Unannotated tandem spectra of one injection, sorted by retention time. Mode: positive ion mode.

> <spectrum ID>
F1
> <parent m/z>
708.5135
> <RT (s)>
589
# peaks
233.036(3)
251.047(13)
327.039(4)
327.079(28)
328.078(8)
363.171(6)
383.141(26)
384.150(4)
439.203(40)
440.205(12)
443.252(3)
495.266(93)
496.269(24)
551.331(17)
552.335(7)
607.391(21)
663.455(100)
664.456(41)
665.463(12)
666.471(4)
669.461(3)
687.470(15)
708.518(17)

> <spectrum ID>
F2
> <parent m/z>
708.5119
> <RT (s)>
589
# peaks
251.047(9)
327.082(17)
328.083(4)
383.140(7)
439.207(13)
440.207(6)
495.264(41)
496.269(11)
551.329(13)
552.336(6)
607.387(20)
608.397(10)
663.454(100)
664.459(49)
665.460(9)
687.473(8)
688.479(5)
708.511(20)

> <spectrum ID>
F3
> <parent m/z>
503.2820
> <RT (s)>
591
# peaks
116.059(16)
168.074(14)
178.044(15)
191.181(12)
198.083(13)
248.205(16)
301.163(15)
316.988(20)
329.186(12)
399.233(14)
418.248(11)
457.273(31)
457.322(13)
458.282(48)
483.457(13)
498.404(5)
500.264(16)
500.362(6)
500.485(8)
501.335(27)
503.287(100)

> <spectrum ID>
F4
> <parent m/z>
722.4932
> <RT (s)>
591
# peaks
251.053(6)
327.076(13)
383.146(8)
439.203(15)
495.266(38)
496.272(12)
551.329(12)
552.335(3)
607.392(12)
608.394(6)
663.457(40)
664.461(19)
665.449(4)
685.433(100)
686.440(25)
719.477(3)

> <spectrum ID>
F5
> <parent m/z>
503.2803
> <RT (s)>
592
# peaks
169.079(4)
176.978(5)
183.064(5)
251.993(3)
268.980(3)
291.297(6)
365.136(4)
385.072(4)
399.237(19)
411.276(4)
418.989(3)
454.264(4)
457.271(12)
458.976(3)
460.985(4)
478.484(5)
481.325(7)
485.379(6)
500.372(5)
501.344(12)
501.369(13)
503.282(100)

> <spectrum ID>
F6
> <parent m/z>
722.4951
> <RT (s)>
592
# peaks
229.142(3)
251.049(3)
327.080(13)
383.143(10)
439.207(14)
440.205(5)
495.267(23)
496.263(10)
551.328(7)
607.386(11)
608.407(4)
609.394(5)
663.456(31)
664.448(14)
665.465(9)
685.437(100)
686.441(11)
703.444(3)

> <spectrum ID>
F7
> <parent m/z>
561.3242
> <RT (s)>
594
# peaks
110.028(7)
125.133(8)
190.903(6)
281.295(7)
282.274(20)
309.324(12)
310.303(9)
315.180(7)
328.900(8)
329.205(7)
379.824(8)
415.201(6)
447.786(13)
457.273(14)
458.285(6)
479.113(7)
515.311(11)
517.389(7)
542.385(5)
555.217(4)
558.364(5)
558.504(4)
559.383(100)
559.517(58)
561.323(87)

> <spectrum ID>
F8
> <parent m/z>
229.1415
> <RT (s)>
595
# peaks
81.071(11)
82.072(11)
90.976(7)
93.055(9)
110.083(9)
119.976(7)
129.969(11)
148.089(10)
163.099(8)
168.069(8)
175.152(7)
182.978(9)
206.989(10)
212.172(12)
227.222(4)
229.141(100)

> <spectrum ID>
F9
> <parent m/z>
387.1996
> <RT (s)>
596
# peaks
82.943(11)
87.044(5)
139.112(4)
141.089(6)
161.015(6)
177.170(10)
190.980(4)
224.097(3)
249.090(6)
289.022(5)
339.346(5)
341.198(11)
345.234(8)
385.159(8)
385.253(33)
387.200(100)

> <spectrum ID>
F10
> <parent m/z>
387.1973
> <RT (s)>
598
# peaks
80.947(17)
90.974(6)
149.027(11)
194.039(9)
220.155(12)
241.088(7)
245.120(10)
247.094(17)
267.167(16)
281.198(13)
295.132(13)
306.157(12)
339.344(7)
341.193(39)
384.288(7)
385.260(72)
385.387(10)
387.198(100)

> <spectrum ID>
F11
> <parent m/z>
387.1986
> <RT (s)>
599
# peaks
80.947(5)
106.951(5)
133.083(5)
134.083(6)
160.031(7)
184.883(5)
225.038(3)
285.158(4)
317.920(4)
321.322(4)
325.335(5)
340.326(8)
341.194(3)
342.194(4)
384.698(5)
385.277(18)
385.378(7)
387.200(100)

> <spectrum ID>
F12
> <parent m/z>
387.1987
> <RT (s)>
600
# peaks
80.949(9)
93.070(14)
174.131(9)
236.054(9)
289.018(12)
325.210(7)
342.201(14)
352.267(5)
371.231(9)
385.256(65)
385.296(25)
387.198(100)

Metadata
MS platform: maXis
Sample: run type: blank
Data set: AMG 500 09202016
